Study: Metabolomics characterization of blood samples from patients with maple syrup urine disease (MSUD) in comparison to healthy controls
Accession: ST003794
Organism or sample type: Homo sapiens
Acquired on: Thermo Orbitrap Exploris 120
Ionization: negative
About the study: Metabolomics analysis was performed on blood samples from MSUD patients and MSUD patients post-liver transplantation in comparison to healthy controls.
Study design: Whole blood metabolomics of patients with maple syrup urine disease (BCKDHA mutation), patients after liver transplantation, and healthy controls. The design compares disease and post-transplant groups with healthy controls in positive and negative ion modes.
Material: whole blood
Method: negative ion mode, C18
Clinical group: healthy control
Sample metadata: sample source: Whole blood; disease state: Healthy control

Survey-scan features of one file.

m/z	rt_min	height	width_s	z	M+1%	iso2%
100.9336	2.00	1.2e7	2	-	-	-
158.9391	2.00	4.0e6	19	-	-	-
230.8694	2.00	2.7e6	5	1	2	-
126.9646	2.00	1.2e6	4	-	-	-
243.8993	2.01	2.7e6	15	-	-	-
105.0172	2.01	2.3e6	3	-	-	-
171.1390	2.03	9.0e5	2	1	13	-
130.9442	2.03	1.0e7	3	-	-	-
313.2385	2.03	3.2e6	3	1	19	-
445.1998	2.03	2.2e6	2	1	22	3
267.1140	2.03	1.0e6	4	1	19	-
115.9207	2.03	8.2e5	5	-	-	-
101.9337	2.04	1.5e6	14	1	7	-
100.9336	2.04	1.2e7	4	-	-	-
271.2278	2.05	1.6e7	3	1	17	1
315.2349	2.05	1.7e6	2	1	14	-
459.2026	2.05	1.4e6	5	1	27	5
131.9443	2.05	1.2e6	24	1	9	-
473.2181	2.05	7.4e6	5	1	29	5
104.0208	2.05	1.1e6	1	-	-	-
101.9338	2.06	1.3e6	3	-	-	-
295.2279	2.06	2.9e6	4	1	21	-
78.9189	2.07	7.9e5	3	-	-	-
130.9442	2.08	9.3e6	2	-	-	-
104.0208	2.08	1.1e6	5	-	-	-
115.9207	2.08	8.2e5	3	-	-	-
265.1479	2.09	4.1e6	2	1	11	5
269.2123	2.09	1.6e6	6	1	17	-
161.9136	2.09	8.9e5	2	-	-	-
297.1530	2.09	1.1e7	4	1	16	4
235.9737	2.09	2.1e6	8	-	-	-
293.2123	2.09	1.1e6	5	1	17	-
80.9168	2.09	7.8e5	24	-	-	-
115.9207	2.10	8.3e5	4	-	-	-
105.0172	2.10	2.3e6	10	-	-	-
130.9442	2.12	8.2e6	9	-	-	-
126.9646	2.12	1.2e6	6	-	-	-
146.9660	2.12	7.9e5	10	-	-	-
341.1792	2.13	8.1e5	4	1	19	-
217.8782	2.13	9.9e5	16	-	-	-
311.1686	2.14	3.1e7	4	1	18	4
160.9355	2.14	3.0e6	4	-	-	-
297.2436	2.15	2.5e6	10	1	20	-
309.1743	2.15	8.4e5	2	1	18	20
235.9737	2.15	2.1e6	3	-	-	-
78.9189	2.16	7.7e5	3	-	-	-
299.2592	2.16	4.8e6	4	1	18	2
199.1704	2.18	2.2e6	3	1	13	-
235.9737	2.19	2.1e6	2	-	-	-
325.1843	2.19	3.0e7	4	1	19	4
293.1793	2.20	1.4e6	3	1	13	5
225.1860	2.20	1.2e6	1	1	16	-
160.9357	2.21	1.6e6	3	-	-	-
105.0172	2.22	2.1e6	5	-	-	-
674.1833	2.23	3.3e6	4	1	40	9
141.0169	2.23	2.5e6	20	-	-	-
146.9660	2.23	1.1e6	5	-	-	-
301.2174	2.24	4.2e6	3	1	24	-
602.3466	2.24	1.8e6	3	1	34	6
78.9189	2.24	7.9e5	6	-	-	-
339.1998	2.25	1.8e7	4	1	21	4
500.2784	2.25	2.3e6	3	1	30	6
235.9737	2.25	2.0e6	6	-	-	-
271.2279	2.25	1.8e6	3	1	20	-
279.2330	2.25	1.0e6	3	1	20	-
146.9660	2.25	9.2e5	2	-	-	-
838.5603	2.27	8.4e5	19	1	55	-
277.2173	2.28	2.5e7	3	1	20	2
578.3463	2.28	1.6e7	2	1	32	6
698.2866	2.28	3.5e6	3	1	37	8
564.3310	2.28	2.8e6	3	1	30	5
695.3119	2.28	9.4e6	3	1	38	8
476.2784	2.28	3.9e6	3	1	22	3
767.2423	2.28	2.6e6	4	1	45	13
681.2964	2.28	1.9e6	3	1	41	7
417.2106	2.28	1.3e6	4	1	31	5
327.2331	2.28	5.4e6	3	1	23	3
80.9168	2.29	8.5e5	6	-	-	-
104.0208	2.30	9.4e5	5	-	-	-
141.0169	2.30	2.9e6	5	-	-	-
391.2886	2.32	3.2e6	38	-	-	-
141.0169	2.33	3.1e6	3	-	-	-
227.2016	2.34	1.3e7	2	1	15	1
100.9336	2.34	5.3e6	3	-	-	-
409.2574	2.34	2.1e6	3	1	22	-
408.2611	2.34	1.1e6	3	1	16	43
303.2329	2.34	5.7e7	4	1	22	2
868.6073	2.34	1.5e6	15	1	59	17
329.2487	2.36	3.4e6	4	1	21	-
253.2173	2.36	1.3e7	4	1	18	2
105.0172	2.37	1.8e6	1	-	-	-
281.2484	2.37	1.8e6	4	1	21	-
484.3645	2.37	1.1e6	3	1	30	9
145.9630	2.37	4.0e6	63	-	-	-
557.3209	2.38	8.6e5	4	1	30	-
611.5077	2.38	8.1e5	4	1	45	-
279.2327	2.39	2.6e8	3	1	20	2
554.3463	2.39	2.9e7	3	1	29	5
559.4733	2.39	5.3e6	2	1	37	7
540.3308	2.39	4.6e6	3	1	28	6
361.2360	2.39	2.2e6	3	1	22	-
384.2612	2.39	1.5e6	4	1	19	50
89.0244	2.39	1.2e6	15	1	5	-
69.8084	2.39	9.1e5	3	-	-	-
385.2575	2.39	3.4e6	4	1	21	2
774.5657	2.39	8.5e5	2	1	44	13
145.9630	2.40	4.2e6	2	-	-	-
566.3464	2.40	1.1e6	3	1	33	-
341.2505	2.40	8.4e5	4	-	-	-
580.3621	2.40	5.5e6	3	1	29	7
452.2784	2.40	3.4e6	3	1	23	5
141.0169	2.40	3.3e6	3	-	-	-
78.9189	2.40	8.3e5	3	-	-	-
478.2940	2.41	3.6e6	3	1	26	-
105.0172	2.41	1.6e6	4	-	-	-
299.2593	2.42	1.0e6	4	-	-	-
80.9168	2.42	7.9e5	5	-	-	-
305.2487	2.43	5.4e6	4	1	21	2
241.2173	2.43	3.5e6	3	1	16	-
599.3204	2.43	8.7e5	3	1	32	10
100.9336	2.45	4.8e6	2	-	-	-
267.2330	2.45	1.8e6	4	1	19	-
126.9648	2.45	1.2e6	1	-	-	-
104.0208	2.45	7.8e5	11	-	-	-
524.2995	2.46	1.6e6	4	1	26	5
436.2835	2.46	1.5e6	4	1	35	6
80.9168	2.47	8.0e5	3	-	-	-
759.5658	2.47	1.7e6	9	1	46	12
331.2643	2.48	8.0e6	4	1	25	2
733.5503	2.48	1.8e6	8	1	41	13
462.2992	2.48	7.9e5	4	1	23	-
105.0172	2.50	1.5e6	2	-	-	-
141.0169	2.52	3.6e6	8	-	-	-
89.0244	2.52	1.2e6	6	-	-	-
361.2575	2.53	1.5e6	6	1	18	-
141.0169	2.53	4.3e6	2	-	-	-
126.9646	2.53	1.4e6	9	-	-	-
774.5445	2.53	8.1e5	15	1	49	-
360.2611	2.53	7.9e5	5	-	-	-
511.4733	2.54	6.9e6	2	1	37	5
100.9336	2.54	6.0e6	2	-	-	-
213.0153	2.54	1.7e6	41	-	-	-
317.2506	2.54	1.4e6	4	1	18	-
593.4789	2.54	1.1e6	7	1	44	-
301.2385	2.54	8.6e5	4	1	22	-
78.9189	2.54	8.4e5	8	-	-	-
255.2328	2.54	4.0e8	4	1	17	1
337.2362	2.54	5.6e6	3	1	21	2
130.9442	2.54	4.2e6	9	-	-	-
864.5761	2.54	1.5e6	8	1	55	18
355.1582	2.54	1.3e6	1	1	17	-
353.2100	2.54	8.4e5	3	-	-	-
537.4890	2.55	7.5e6	3	1	36	7
281.2485	2.55	2.6e8	4	1	20	2
202.0788	2.55	4.0e6	45	-	-	-
766.5393	2.55	2.6e6	13	-	-	-
70.3124	2.55	8.6e5	4	-	-	-
563.5046	2.55	3.9e6	3	1	38	7
363.2517	2.55	3.8e6	3	1	17	4
343.2661	2.56	9.9e5	4	1	21	-
767.5426	2.56	1.3e6	12	1	31	-
415.3066	2.56	8.9e5	4	1	26	-
386.2770	2.56	8.2e5	4	1	17	38
307.2643	2.57	2.7e6	4	1	21	-
387.2730	2.57	1.5e6	5	1	21	-
80.9168	2.57	1.1e6	6	-	-	-
105.0172	2.57	1.1e6	2	-	-	-
145.9630	2.58	4.6e6	72	-	-	-
89.0244	2.58	1.3e6	2	-	-	-
127.0013	2.58	7.7e5	37	-	-	-
582.3777	2.59	1.3e7	4	1	33	-
568.3621	2.59	2.0e6	4	1	29	7
105.0172	2.59	1.2e6	12	-	-	-
788.5238	2.60	9.4e5	10	-	-	-
480.3097	2.60	2.8e6	4	1	27	6
762.5080	2.61	2.8e6	8	1	47	12
100.9336	2.62	4.7e6	5	-	-	-
80.9168	2.62	7.6e5	1	-	-	-
459.3270	2.62	2.3e6	6	1	36	7
89.0244	2.63	1.3e6	2	1	4	-
126.9646	2.64	1.1e6	1	-	-	-
269.2486	2.66	5.5e6	4	1	19	1
295.2643	2.66	9.1e5	7	-	-	-
89.0244	2.67	1.2e6	1	-	-	-
580.3394	2.68	9.5e5	4	1	32	7
564.3443	2.68	6.6e6	4	1	39	7
464.3148	2.68	1.4e6	4	1	24	4
346.1772	2.68	1.2e6	3	1	19	-
834.5291	2.70	4.7e6	8	1	51	15
100.9336	2.70	3.3e6	2	-	-	-
818.5916	2.71	8.1e6	14	1	47	14
126.9646	2.71	1.2e6	6	-	-	-
804.5761	2.71	1.5e6	14	1	51	14
89.0244	2.72	1.2e6	1	-	-	-
100.9336	2.73	3.3e6	4	-	-	-
130.9442	2.73	2.4e6	7	-	-	-
89.0244	2.73	1.3e6	2	-	-	-
126.9646	2.77	1.2e6	2	-	-	-
792.5760	2.77	8.9e5	13	1	52	14
89.0244	2.77	1.4e6	11	-	-	-
